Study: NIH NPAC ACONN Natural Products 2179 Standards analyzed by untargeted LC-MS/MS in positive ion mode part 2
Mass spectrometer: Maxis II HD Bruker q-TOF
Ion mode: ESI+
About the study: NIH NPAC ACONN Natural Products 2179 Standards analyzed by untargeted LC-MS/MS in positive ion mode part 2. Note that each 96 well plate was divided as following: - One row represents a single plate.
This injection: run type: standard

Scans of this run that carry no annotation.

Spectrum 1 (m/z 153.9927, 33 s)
97.0071 / 100; 78.9942 / 44; 79.0212 / 43; 140.9790 / 30; 108.9889 / 26; 110.0186 / 23; 90.9447 / 21; 141.9787 / 20; 136.9354 / 18; 150.9510 / 17; 141.0192 / 15; 134.9167 / 15; 108.9590 / 12; 123.0085 / 12; 119.0138 / 11; 123.9905 / 10; 127.9899 / 10; 110.9813 / 10; 133.0122 / 9; 88.9914 / 8; 102.9266 / 8; 124.9364 / 8

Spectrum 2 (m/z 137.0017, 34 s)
86.9915 / 100; 95.0084 / 86; 95.9988 / 84; 77.9877 / 31; 116.0049 / 23; 86.0021 / 19; 104.0146 / 18; 87.9984 / 11; 105.0052 / 7; 100.9893 / 6; 107.0026 / 6; 76.9965 / 6; 97.0001 / 6; 108.9551 / 5; 81.9962 / 4; 71.9398 / 4; 90.9477 / 4; 103.9858 / 4; 108.9786 / 3; 125.0108 / 3; 107.9912 / 3

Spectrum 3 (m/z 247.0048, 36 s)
159.0066 / 100; 187.0032 / 55; 186.9292 / 36; 171.9053 / 36; 143.0117 / 34; 143.9830 / 32; 125.0011 / 28; 168.9913 / 27; 153.8940 / 23; 168.9163 / 15; 90.9047 / 11; 140.9968 / 10; 189.9152 / 10; 80.9937 / 6; 125.9700 / 5; 204.9398 / 5; 153.9708 / 5; 99.0039 / 5; 186.9630 / 4; 97.8532 / 4; 72.9358 / 4; 109.9834 / 4

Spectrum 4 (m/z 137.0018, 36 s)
95.0092 / 100; 86.9921 / 53; 95.9995 / 51; 104.0143 / 40; 86.0030 / 30; 77.9855 / 25; 125.0108 / 12; 116.0065 / 12; 108.0128 / 11; 76.9995 / 10; 87.9954 / 10; 97.0022 / 10; 71.0070 / 7; 79.0215 / 5; 99.0066 / 5; 87.9293 / 5; 85.9432 / 4; 94.9600 / 4; 118.9461 / 3

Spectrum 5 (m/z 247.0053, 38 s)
159.0080 / 100; 187.0011 / 83; 186.9285 / 63; 143.0123 / 59; 171.9037 / 53; 143.9831 / 46; 168.9903 / 37; 140.9945 / 34; 153.8928 / 29; 168.9165 / 28; 125.0002 / 16; 90.9044 / 13; 189.9163 / 9; 185.0054 / 7; 157.0140 / 7; 108.9124 / 7; 173.8977 / 5; 204.9449 / 5; 170.8963 / 5; 126.9205 / 4; 176.9753 / 4; 125.9746 / 4

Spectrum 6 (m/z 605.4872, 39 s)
170.9580 / 100; 545.4893 / 61; 152.9470 / 45; 155.9344 / 22; 565.9618 / 15; 545.9870 / 14; 173.9438 / 11; 546.4948 / 9; 536.4825 / 8; 137.9260 / 8; 566.4880 / 7; 575.4899 / 6; 172.9581 / 6; 188.9704 / 6; 321.9335 / 5; 247.9299 / 5; 433.9440 / 5; 566.9673 / 5; 544.4982 / 5; 154.9414 / 4; 340.9183 / 4; 527.9848 / 4

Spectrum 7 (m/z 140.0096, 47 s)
97.0049 / 100; 99.0034 / 75; 78.9962 / 41; 124.9653 / 38; 117.0093 / 20; 119.0177 / 17; 125.9714 / 17; 124.9841 / 16; 98.0123 / 15; 126.9846 / 14; 106.9921 / 14; 110.0088 / 13; 80.9925 / 13; 78.9803 / 12; 129.9649 / 11; 107.9617 / 10; 108.9710 / 10; 106.9498 / 10; 111.9554 / 9; 109.9759 / 8

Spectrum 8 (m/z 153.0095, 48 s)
97.0075 / 100; 123.0076 / 39; 140.9782 / 36; 141.0175 / 34; 101.0144 / 30; 78.9965 / 28; 141.9866 / 24; 104.9946 / 19; 79.0209 / 16; 110.0180 / 13; 109.0104 / 12; 114.9895 / 11; 124.9821 / 11; 118.0153 / 9; 90.9766 / 8; 90.9475 / 8; 142.9915 / 8; 106.9964 / 7; 109.9993 / 6; 108.9893 / 6; 137.9325 / 5; 106.9729 / 5

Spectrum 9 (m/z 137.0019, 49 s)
86.9926 / 100; 95.0095 / 80; 95.9985 / 59; 104.0147 / 37; 86.0013 / 24; 77.9870 / 20; 116.0034 / 12; 109.0111 / 10; 120.9601 / 10; 99.0039 / 8; 76.9986 / 8; 97.0073 / 7; 98.9843 / 6; 87.9899 / 6; 91.9863 / 5; 88.9920 / 5; 87.0414 / 5; 90.8596 / 5; 86.9552 / 4; 117.9862 / 4; 78.9905 / 4; 125.0115 / 4

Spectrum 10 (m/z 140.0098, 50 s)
97.0065 / 100; 99.0021 / 98; 110.0105 / 25; 124.9652 / 25; 78.9970 / 24; 88.9919 / 15; 91.9900 / 10; 95.0111 / 9; 81.0010 / 8; 117.0139 / 8; 71.9384 / 7; 87.9906 / 7; 109.0156 / 7; 122.9502 / 6; 93.0029 / 6; 128.0013 / 6; 98.9543 / 6; 76.9270 / 6; 119.0153 / 6; 126.9809 / 5; 125.9700 / 5; 118.9940 / 4

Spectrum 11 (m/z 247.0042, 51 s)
159.0069 / 100; 186.9286 / 44; 143.0130 / 43; 187.0025 / 42; 153.8945 / 34; 171.9037 / 31; 168.9158 / 27; 140.9957 / 26; 143.9824 / 23; 168.9915 / 22; 124.9995 / 17; 189.9155 / 14; 125.9720 / 13; 90.9034 / 10; 88.9943 / 6; 108.9133 / 6; 97.0065 / 5; 127.9829 / 5; 169.9177 / 4; 99.0010 / 4; 126.9198 / 3

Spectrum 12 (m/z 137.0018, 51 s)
95.0089 / 100; 95.9983 / 86; 86.9931 / 57; 104.0143 / 34; 86.0014 / 24; 116.0055 / 12; 77.9879 / 12; 125.0121 / 10; 87.9978 / 6; 90.9505 / 6; 96.9911 / 4; 100.9931 / 4; 109.9890 / 4; 109.0147 / 4; 97.0057 / 4; 99.0032 / 3; 121.9700 / 3

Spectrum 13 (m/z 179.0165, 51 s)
159.0063 / 100; 101.0033 / 96; 140.0109 / 50; 142.9756 / 22; 143.9819 / 16; 174.9866 / 12; 152.9679 / 11; 141.0089 / 7; 110.0080 / 7; 134.9453 / 6; 119.0148 / 6; 78.9964 / 6; 98.9742 / 6; 97.0070 / 5; 124.9652 / 5; 145.0092 / 5; 130.0928 / 5; 177.0182 / 4; 133.9099 / 4; 140.9812 / 4; 174.9655 / 4; 156.9888 / 4

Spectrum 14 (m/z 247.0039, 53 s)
159.0085 / 100; 187.0017 / 60; 171.9046 / 50; 186.9273 / 39; 143.9845 / 30; 143.0110 / 28; 153.8936 / 25; 125.0020 / 20; 168.9178 / 19; 90.9016 / 19; 168.9927 / 17; 126.9231 / 8; 204.9398 / 7; 189.9128 / 7; 109.9778 / 7; 140.9964 / 6; 171.9795 / 6; 125.9748 / 5; 160.0108 / 4; 187.9312 / 4; 108.9085 / 4; 139.0051 / 4

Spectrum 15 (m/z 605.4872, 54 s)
545.4872 / 100; 170.9581 / 74; 152.9459 / 47; 575.4907 / 31; 155.9352 / 24; 173.9434 / 15; 188.9646 / 14; 546.4818 / 13; 545.9929 / 11; 247.9282 / 9; 565.9587 / 8; 339.9274 / 7; 566.4900 / 7; 137.9226 / 7; 453.9519 / 6; 544.9846 / 6; 123.9903 / 6; 246.9216 / 6; 157.1031 / 5; 254.9765 / 5; 527.4703 / 5; 175.9863 / 5

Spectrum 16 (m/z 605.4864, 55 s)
170.9573 / 100; 545.4917 / 73; 152.9477 / 64; 545.9902 / 24; 546.4904 / 14; 536.4888 / 14; 155.9358 / 13; 565.9686 / 12; 247.9344 / 11; 188.9697 / 11; 566.4888 / 10; 575.4972 / 9; 173.9431 / 9; 536.4526 / 9; 172.9535 / 7; 545.3763 / 7; 576.4931 / 7; 576.0021 / 7; 545.2353 / 6; 544.4864 / 6; 168.9601 / 6; 120.9334 / 6

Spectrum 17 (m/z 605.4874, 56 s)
170.9576 / 100; 545.4904 / 80; 152.9464 / 41; 545.9904 / 35; 155.9346 / 30; 575.4920 / 25; 566.9617 / 13; 188.9697 / 12; 95.0100 / 10; 566.4951 / 10; 565.9659 / 9; 168.9605 / 7; 144.9881 / 6; 137.9237 / 6; 544.4886 / 5; 537.5193 / 5; 521.4167 / 4; 360.8979 / 4; 576.4843 / 4; 201.0187 / 4; 153.9532 / 4; 173.9432 / 4

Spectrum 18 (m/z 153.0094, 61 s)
97.0074 / 100; 140.9789 / 42; 101.0148 / 41; 138.9994 / 33; 78.9961 / 33; 141.0185 / 24; 88.9591 / 24; 132.0137 / 22; 109.0117 / 22; 110.0190 / 19; 104.9964 / 19; 90.9731 / 18; 123.0081 / 14; 141.9878 / 13; 123.9792 / 11; 106.9743 / 10; 138.9596 / 8; 115.0174 / 8; 92.9472 / 8; 126.9919 / 8; 150.9650 / 7; 108.9583 / 5

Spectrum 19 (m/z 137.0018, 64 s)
95.0089 / 100; 95.9988 / 91; 86.9932 / 85; 104.0147 / 45; 77.9866 / 44; 86.0026 / 31; 97.0063 / 13; 87.9952 / 12; 116.0033 / 11; 102.9568 / 8; 120.9607 / 7; 79.0020 / 6; 87.9258 / 5; 97.9945 / 5; 107.0003 / 5; 98.8894 / 5; 105.0022 / 5; 115.0250 / 5; 118.9502 / 4; 95.9400 / 3

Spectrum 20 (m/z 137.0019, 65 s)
95.0093 / 100; 95.9983 / 81; 86.9928 / 76; 104.0140 / 57; 86.0029 / 33; 77.9889 / 30; 76.9961 / 15; 96.9927 / 10; 125.0112 / 9; 116.0053 / 9; 107.0015 / 8; 87.9976 / 8; 87.9274 / 7; 109.0182 / 6; 85.9787 / 5; 77.8989 / 5; 104.1232 / 4; 70.9576 / 4; 78.9088 / 3; 91.9890 / 3

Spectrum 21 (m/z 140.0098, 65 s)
124.9656 / 100; 97.0094 / 97; 99.0016 / 75; 78.9973 / 71; 106.9541 / 38; 116.9910 / 31; 136.9314 / 25; 125.0127 / 25; 118.9749 / 25; 118.0181 / 20; 108.9909 / 18; 119.0155 / 18; 104.9570 / 17; 120.9902 / 16; 123.9936 / 14; 122.9677 / 12; 80.9938 / 12; 125.9720 / 11

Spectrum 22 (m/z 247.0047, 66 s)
159.0061 / 100; 187.0031 / 58; 143.0115 / 53; 186.9262 / 53; 143.9830 / 39; 168.9899 / 37; 171.9039 / 36; 90.9030 / 32; 168.9173 / 30; 124.9994 / 23; 153.8948 / 19; 125.9736 / 12; 189.9142 / 12; 99.0037 / 11; 140.9970 / 11; 204.9400 / 9; 108.9136 / 9; 185.0069 / 7; 106.9888 / 7; 157.0214 / 6; 161.9923 / 6; 97.0108 / 4

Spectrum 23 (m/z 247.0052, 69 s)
159.0067 / 100; 187.0023 / 78; 171.9041 / 63; 143.0119 / 61; 186.9285 / 60; 153.8948 / 39; 168.9929 / 35; 143.9843 / 32; 168.9182 / 28; 140.9942 / 27; 125.0026 / 24; 90.9028 / 21; 99.0005 / 11; 189.9161 / 10; 204.9373 / 10; 125.9696 / 9; 80.9934 / 8; 155.8901 / 8; 126.9254 / 8; 97.0056 / 6; 108.9133 / 6; 187.9280 / 4

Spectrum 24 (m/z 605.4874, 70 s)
170.9583 / 100; 545.4865 / 98; 545.9941 / 59; 152.9473 / 57; 565.9622 / 26; 137.9219 / 23; 155.9333 / 22; 575.4995 / 12; 247.9351 / 11; 546.4950 / 11; 188.9541 / 10; 527.4659 / 9; 544.9878 / 9; 489.4789 / 9; 153.9466 / 9; 454.9346 / 8; 168.9619 / 8; 236.9587 / 7; 245.0076 / 7; 536.9979 / 7; 229.9195 / 6; 566.9441 / 6

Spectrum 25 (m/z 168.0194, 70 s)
100.0028 / 100; 138.0206 / 100; 108.0162 / 95; 101.9972 / 89; 109.0062 / 46; 138.9904 / 34; 99.0139 / 32; 101.0075 / 23; 110.0112 / 23; 100.9955 / 21; 90.9930 / 20; 83.9844 / 17; 111.0021 / 17; 91.9781 / 16; 103.9726 / 16; 134.9560 / 14; 102.9966 / 13; 120.9800 / 13; 155.0277 / 11; 92.9905 / 11; 129.0167 / 10; 152.0000 / 10

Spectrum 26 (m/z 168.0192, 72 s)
101.9983 / 100; 108.0148 / 80; 100.0002 / 73; 101.0058 / 57; 138.0192 / 56; 109.0078 / 50; 111.0030 / 43; 138.9925 / 27; 92.9918 / 25; 110.0061 / 23; 139.9961 / 17; 152.0003 / 16; 117.0247 / 16; 79.0012 / 13; 103.0005 / 10; 120.9816 / 9; 116.9078 / 9; 91.9851 / 8; 140.9911 / 8; 108.9618 / 8; 99.0120 / 7; 70.9972 / 7

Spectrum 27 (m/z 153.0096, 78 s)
97.0054 / 100; 140.9796 / 39; 141.0168 / 37; 123.0067 / 35; 78.9970 / 33; 132.0167 / 25; 122.9677 / 23; 109.0097 / 23; 104.9945 / 20; 118.0177 / 15; 150.9633 / 14; 101.0116 / 11; 114.8800 / 11; 134.9623 / 11; 110.0169 / 10; 141.9886 / 9; 69.9500 / 8; 90.9777 / 8; 114.9921 / 7; 106.9745 / 7; 90.9542 / 7; 124.9640 / 7

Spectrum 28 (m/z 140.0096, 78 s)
99.0024 / 100; 97.0067 / 99; 124.9622 / 37; 78.9963 / 25; 125.9621 / 19; 126.9819 / 17; 113.0182 / 17; 115.0082 / 16; 119.0128 / 15; 118.9690 / 14; 90.9901 / 14; 88.9950 / 14; 110.0070 / 13; 79.0197 / 12; 118.9953 / 8

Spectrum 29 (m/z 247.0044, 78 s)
159.0065 / 100; 187.0023 / 66; 143.0118 / 55; 186.9283 / 38; 171.9041 / 38; 143.9817 / 30; 140.9958 / 23; 168.9938 / 22; 125.0004 / 16; 90.9043 / 14; 153.8943 / 13; 168.9159 / 11; 108.9133 / 8; 141.0179 / 8; 144.0172 / 8; 189.9119 / 6; 157.0043 / 6; 171.9740 / 6; 97.0068 / 6; 188.0105 / 5; 187.0353 / 5; 204.9417 / 4

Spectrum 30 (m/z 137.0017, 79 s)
86.9931 / 100; 95.0078 / 95; 95.9978 / 68; 86.0028 / 59; 104.0133 / 34; 116.0082 / 19; 125.0110 / 17; 77.9871 / 14; 97.0046 / 13; 87.9968 / 11; 99.0056 / 8; 74.1009 / 7; 119.9126 / 6; 109.9868 / 6; 76.9983 / 6; 86.8808 / 5; 87.9280 / 4; 116.9576 / 3

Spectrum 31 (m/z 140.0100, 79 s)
97.0085 / 100; 78.9971 / 85; 99.0025 / 80; 124.9644 / 52; 115.0193 / 45; 125.0003 / 41; 109.9801 / 30; 110.0096 / 26; 87.9974 / 24; 135.9689 / 24; 93.9856 / 24; 90.9891 / 19; 125.9725 / 19; 88.9919 / 18; 93.0134 / 17; 127.9442 / 15; 125.9561 / 14; 116.9959 / 14; 126.9776 / 13

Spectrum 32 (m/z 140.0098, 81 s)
97.0091 / 100; 78.9941 / 90; 99.0044 / 72; 90.9841 / 52; 117.0200 / 50; 105.9682 / 47; 125.9757 / 35; 132.0840 / 32; 124.9660 / 30; 125.0007 / 30; 98.0026 / 26; 110.0104 / 25; 88.9893 / 24; 106.9730 / 24; 110.9840 / 23; 119.0147 / 22; 80.9797 / 19; 80.9937 / 19; 106.0137 / 19; 122.9671 / 18; 108.9694 / 18; 87.9579 / 18

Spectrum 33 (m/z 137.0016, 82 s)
95.0088 / 100; 95.9986 / 81; 86.9931 / 74; 77.9884 / 54; 86.0015 / 48; 116.0069 / 32; 104.0150 / 26; 108.0116 / 19; 94.9912 / 18; 97.0017 / 14; 87.9968 / 11; 125.0217 / 6; 118.0022 / 6; 86.9554 / 6; 69.9735 / 5; 87.9664 / 5; 92.9856 / 5; 101.9914 / 5; 122.9712 / 4; 79.0214 / 4; 104.9598 / 4; 105.0107 / 4

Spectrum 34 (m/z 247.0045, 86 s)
159.0074 / 100; 187.0020 / 83; 143.0125 / 57; 186.9286 / 46; 171.9067 / 46; 168.9904 / 45; 143.9838 / 38; 125.0009 / 34; 140.9965 / 28; 168.9171 / 25; 125.9725 / 22; 153.8934 / 18; 204.9399 / 13; 166.9943 / 11; 99.0037 / 9; 97.0068 / 9; 189.9184 / 8; 79.0223 / 6; 108.9116 / 5; 110.9106 / 4; 171.9777 / 4; 169.9868 / 4

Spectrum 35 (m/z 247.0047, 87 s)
159.0065 / 100; 187.0020 / 60; 186.9281 / 44; 153.8952 / 43; 143.9848 / 42; 168.9916 / 34; 143.0127 / 32; 171.9031 / 20; 125.0027 / 16; 168.9175 / 16; 90.9032 / 12; 189.9187 / 7; 171.9739 / 7; 140.9930 / 7; 127.9823 / 5; 99.0024 / 5; 126.9272 / 4; 166.9935 / 3; 109.9832 / 3; 144.9848 / 3

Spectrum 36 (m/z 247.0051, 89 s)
159.0066 / 100; 187.0023 / 81; 143.0121 / 60; 186.9271 / 57; 143.9846 / 41; 168.9938 / 33; 168.9180 / 33; 153.8944 / 30; 171.9050 / 24; 140.9963 / 20; 90.9062 / 17; 125.0035 / 14; 125.9723 / 12; 189.9257 / 8; 80.9924 / 7; 185.0081 / 7; 108.9118 / 6; 176.9744 / 6; 189.9055 / 6; 157.0109 / 6; 141.9879 / 5; 99.0087 / 5

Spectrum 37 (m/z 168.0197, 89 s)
109.0065 / 100; 100.0007 / 98; 108.0172 / 97; 101.9981 / 84; 138.0185 / 59; 101.0003 / 41; 92.9944 / 29; 110.0095 / 19; 111.0064 / 15; 129.0172 / 15; 120.9814 / 15; 108.9217 / 13; 112.0037 / 13; 137.0103 / 12; 102.9723 / 12; 135.9846 / 10; 91.9857 / 9; 87.0199 / 9; 117.0172 / 9; 100.0340 / 9; 102.1357 / 8; 79.0028 / 8

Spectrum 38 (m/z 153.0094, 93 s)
97.0074 / 100; 110.0182 / 56; 140.9797 / 37; 123.0059 / 34; 141.0160 / 33; 101.0127 / 29; 108.9900 / 25; 118.0155 / 25; 109.0081 / 24; 90.9803 / 18; 79.0207 / 12; 96.0072 / 11; 122.9698 / 10; 78.9978 / 10; 104.9975 / 8; 137.0217 / 8; 104.9611 / 7; 139.0026 / 7; 121.9961 / 6; 109.1187 / 5; 100.9429 / 5; 124.9814 / 4

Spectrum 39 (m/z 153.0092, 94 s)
97.0079 / 100; 140.9791 / 43; 141.0184 / 32; 78.9960 / 31; 110.0205 / 20; 104.9932 / 19; 101.0122 / 18; 123.0056 / 15; 118.0158 / 13; 122.9693 / 12; 90.9815 / 9; 150.9649 / 7; 108.9883 / 7; 141.9865 / 7; 88.9935 / 6; 120.9903 / 5; 104.9591 / 5; 88.9674 / 5; 139.0062 / 5; 99.0130 / 4; 124.9533 / 4; 109.0118 / 4

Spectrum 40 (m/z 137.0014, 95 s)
95.0089 / 100; 86.9932 / 96; 95.9984 / 86; 86.0024 / 47; 104.0136 / 39; 76.9971 / 28; 97.0076 / 12; 77.9884 / 12; 125.0091 / 10; 78.9940 / 7; 92.0476 / 6; 94.8635 / 6; 87.9334 / 6; 100.9918 / 6; 87.9836 / 6; 116.0039 / 5; 99.0047 / 5; 86.8785 / 4; 86.9410 / 4; 108.0063 / 4; 77.9101 / 4; 118.9969 / 4

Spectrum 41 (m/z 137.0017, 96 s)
95.0087 / 100; 86.9927 / 83; 95.9981 / 72; 104.0137 / 63; 86.0025 / 30; 77.9878 / 19; 97.0021 / 12; 99.0011 / 7; 125.0105 / 7; 74.9730 / 5; 120.9593 / 5; 108.9880 / 5; 117.9964 / 5; 116.9970 / 4; 102.9547 / 4; 87.0186 / 4; 77.9342 / 3; 79.0209 / 3; 116.0075 / 3; 88.0868 / 3; 104.9078 / 3; 87.9977 / 3

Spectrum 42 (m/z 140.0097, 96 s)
97.0075 / 100; 99.0044 / 44; 124.9635 / 32; 78.9967 / 24; 80.9932 / 18; 134.9638 / 17; 122.9669 / 17; 119.0148 / 16; 75.9848 / 14; 101.9948 / 12; 106.9494 / 11; 117.0102 / 10; 78.9781 / 9; 105.9578 / 9; 110.0078 / 8; 123.0529 / 8; 88.9916 / 8; 118.9973 / 7; 125.9772 / 7; 82.9829 / 4

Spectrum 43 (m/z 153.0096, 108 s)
97.0065 / 100; 141.0153 / 58; 101.0147 / 53; 78.9973 / 41; 110.0195 / 39; 141.9866 / 33; 139.0027 / 26; 104.9934 / 21; 108.9840 / 20; 79.0198 / 19; 140.9797 / 19; 90.9787 / 18; 118.0184 / 18; 88.9942 / 14; 122.9645 / 13; 106.9757 / 12; 123.0104 / 12; 123.9726 / 11; 109.0128 / 8; 97.9793 / 7; 132.1315 / 7; 93.9785 / 6

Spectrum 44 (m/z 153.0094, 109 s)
97.0072 / 100; 78.9962 / 55; 140.9789 / 23; 104.9952 / 20; 101.0139 / 19; 108.9890 / 15; 123.0087 / 14; 139.0013 / 14; 123.9759 / 11; 110.0181 / 10; 141.0173 / 10; 118.0165 / 10; 79.0207 / 8; 90.9465 / 8; 106.9942 / 8; 122.9686 / 7; 109.0090 / 7; 127.0000 / 7; 106.9725 / 7; 88.9625 / 6; 141.9888 / 5; 85.0748 / 5

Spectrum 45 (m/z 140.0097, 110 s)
97.0070 / 100; 99.0030 / 59; 78.9974 / 41; 125.9728 / 16; 111.0003 / 16; 101.9913 / 16; 80.9930 / 13; 117.0109 / 11; 90.9871 / 11; 118.9942 / 11; 132.0072 / 9; 110.0064 / 9; 122.9698 / 8; 115.0168 / 8; 124.9676 / 8; 110.9856 / 8

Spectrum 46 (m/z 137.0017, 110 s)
95.0094 / 100; 95.9990 / 80; 86.9920 / 42; 104.0145 / 26; 116.0066 / 15; 77.9887 / 12; 97.0056 / 9; 107.9922 / 6; 76.9986 / 6; 125.0090 / 5; 87.9964 / 5; 93.0038 / 5; 85.9995 / 5; 79.0210 / 4; 98.9826 / 3; 87.9228 / 3; 78.9909 / 3; 88.0295 / 3

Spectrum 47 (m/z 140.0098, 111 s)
99.0033 / 100; 97.0083 / 98; 78.9976 / 42; 80.9921 / 33; 124.9637 / 19; 88.0279 / 11; 108.9879 / 11; 110.0105 / 11; 127.9531 / 10; 122.9717 / 10; 94.9778 / 9; 106.9611 / 8; 118.0109 / 6; 101.9925 / 6; 79.0199 / 6; 95.9628 / 5; 90.9797 / 5; 117.0105 / 5; 101.0006 / 4; 107.9452 / 4; 129.9684 / 4; 125.9703 / 4

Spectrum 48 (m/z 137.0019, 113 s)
86.9915 / 100; 95.0091 / 96; 104.0132 / 48; 95.9982 / 48; 86.0035 / 36; 77.9876 / 35; 96.9999 / 9; 87.9258 / 7; 108.9819 / 7; 115.9987 / 7; 106.9965 / 7; 97.0161 / 7; 104.9954 / 6; 73.9814 / 5; 124.0193 / 5; 120.9628 / 4; 125.0099 / 4; 86.1120 / 4; 70.9802 / 4; 87.9951 / 4; 116.9965 / 4; 80.0234 / 3

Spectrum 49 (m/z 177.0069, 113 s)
95.0087 / 100; 104.0139 / 53; 86.0024 / 35; 96.0059 / 32; 116.0059 / 23; 86.9956 / 20; 125.0106 / 13; 105.0137 / 11; 146.0074 / 10; 97.0053 / 10; 87.9939 / 10; 117.0043 / 9; 117.9989 / 8; 174.9837 / 7; 91.0535 / 6; 147.0041 / 6; 126.0096 / 6; 108.9942 / 6; 107.9944 / 5; 99.9908 / 4; 103.9902 / 4; 99.0075 / 3

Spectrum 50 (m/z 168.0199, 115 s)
108.0173 / 100; 100.0017 / 87; 101.9975 / 62; 111.0041 / 48; 138.0188 / 45; 101.0036 / 32; 138.9889 / 28; 109.0058 / 23; 117.0197 / 14; 120.9795 / 14; 92.9945 / 12; 110.0071 / 11; 87.0217 / 10; 78.0142 / 10; 103.9954 / 10; 151.9993 / 9; 101.9668 / 9; 90.9951 / 8; 104.9659 / 8; 88.0083 / 8; 97.0079 / 8; 119.0150 / 7

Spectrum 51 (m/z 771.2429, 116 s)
771.2498 / 100; 599.1647 / 12; 753.2435 / 9; 398.0888 / 9; 598.1815 / 5; 455.1130 / 5; 201.0352 / 4; 725.2532 / 4; 285.0384 / 4; 370.0890 / 4; 743.2685 / 3; 399.0844 / 3; 600.1625 / 3; 283.0198 / 3; 256.0316 / 3; 214.0077 / 3; 199.0190 / 2; 184.0280 / 2; 284.0301 / 2; 231.0410 / 2; 295.0516 / 2; 278.0541 / 2

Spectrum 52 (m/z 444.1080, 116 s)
405.0985 / 100; 414.1065 / 50; 406.1070 / 21; 226.0205 / 17; 242.0402 / 13; 183.0493 / 13; 281.0389 / 11; 210.0192 / 10; 390.0969 / 9; 183.0200 / 8; 269.0673 / 8; 209.0185 / 8; 199.0366 / 7; 256.0353 / 7; 197.0384 / 7; 213.0299 / 7; 175.0132 / 7; 268.0439 / 7; 185.0100 / 7; 296.0670 / 7; 90.9473 / 6; 109.9787 / 6

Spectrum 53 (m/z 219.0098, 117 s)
159.0082 / 100; 143.9826 / 38; 140.9960 / 19; 125.9738 / 14; 97.0054 / 11; 158.9525 / 9; 200.9971 / 9; 125.9189 / 6; 79.0243 / 5; 78.9930 / 5; 152.9701 / 5; 142.9935 / 5; 129.1479 / 5; 157.0199 / 4; 168.9458 / 4; 97.9971 / 4; 128.9990 / 4; 107.9602 / 3; 163.9924 / 3; 106.0632 / 3; 119.9278 / 3; 160.0089 / 3

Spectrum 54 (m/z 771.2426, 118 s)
771.2527 / 100; 599.1645 / 17; 240.0464 / 13; 70.0645 / 12; 183.0198 / 8; 271.1335 / 8; 541.1683 / 8; 398.0796 / 7; 227.0177 / 7; 282.0497 / 7; 370.0906 / 6; 395.9943 / 6; 193.9929 / 6; 585.9193 / 6; 380.0665 / 5; 201.0323 / 5; 384.1407 / 5; 575.2211 / 5; 514.1445 / 5; 229.9959 / 5; 377.1053 / 5; 256.0090 / 5

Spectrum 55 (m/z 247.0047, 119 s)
159.0069 / 100; 186.9286 / 73; 187.0015 / 59; 171.9050 / 47; 143.9827 / 41; 143.0122 / 39; 168.9909 / 33; 153.8934 / 25; 168.9170 / 24; 125.0024 / 23; 90.9024 / 18; 140.9957 / 16; 108.9124 / 15; 189.9139 / 15; 171.9805 / 12; 125.9683 / 8; 126.9260 / 6; 97.0061 / 5; 132.0076 / 5; 136.0347 / 5; 204.9366 / 4; 122.1141 / 4

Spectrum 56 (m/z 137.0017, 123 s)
95.0092 / 100; 95.9983 / 91; 104.0141 / 51; 86.9923 / 45; 86.0043 / 36; 116.0049 / 27; 125.0113 / 25; 87.9995 / 20; 97.0055 / 16; 77.9868 / 16; 76.9978 / 8; 87.9281 / 7; 79.0162 / 7; 120.9632 / 6; 81.9115 / 5; 91.9292 / 5; 113.0073 / 5; 105.0147 / 5; 78.0473 / 4; 81.9949 / 4; 81.1097 / 4; 95.0356 / 4

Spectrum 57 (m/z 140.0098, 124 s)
99.0033 / 100; 97.0084 / 90; 124.9653 / 44; 78.9952 / 19; 119.0136 / 11; 87.9875 / 11; 117.0123 / 10; 118.0177 / 10; 110.0117 / 8; 124.9971 / 7; 118.9949 / 6; 80.9883 / 6; 134.9761 / 6; 125.9678 / 5

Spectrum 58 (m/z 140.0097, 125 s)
97.0080 / 100; 124.9628 / 38; 80.9934 / 34; 78.9962 / 30; 119.0154 / 23; 122.9667 / 23; 99.0026 / 19; 110.9884 / 17; 110.0130 / 15; 120.9880 / 14; 101.9934 / 13; 109.9788 / 11; 111.9550 / 11; 115.0202 / 11; 125.9537 / 10; 131.9983 / 10; 115.0545 / 10; 126.9929 / 10; 125.9752 / 9; 90.9819 / 8; 107.9433 / 7; 123.9760 / 6

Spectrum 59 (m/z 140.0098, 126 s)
99.0027 / 100; 97.0075 / 77; 78.9962 / 35; 80.9912 / 27; 124.9661 / 21; 110.0093 / 17; 117.0115 / 15; 89.9981 / 14; 79.0207 / 12; 90.9873 / 11; 109.0042 / 11; 88.9929 / 10; 76.9628 / 8; 122.9682 / 7; 92.9873 / 7; 104.9649 / 6; 118.9911 / 5; 110.9892 / 4; 125.9800 / 4

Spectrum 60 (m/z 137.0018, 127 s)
95.9977 / 100; 95.0080 / 83; 86.9906 / 66; 104.0134 / 38; 86.0036 / 25; 76.9973 / 19; 77.9867 / 15; 87.9965 / 10; 116.0070 / 9; 86.0951 / 7; 74.0153 / 7; 105.0077 / 6; 71.0016 / 5; 99.0046 / 5; 120.9649 / 5; 94.9760 / 4; 87.1054 / 4; 80.9944 / 4; 107.9779 / 3; 117.0080 / 3; 125.0058 / 3
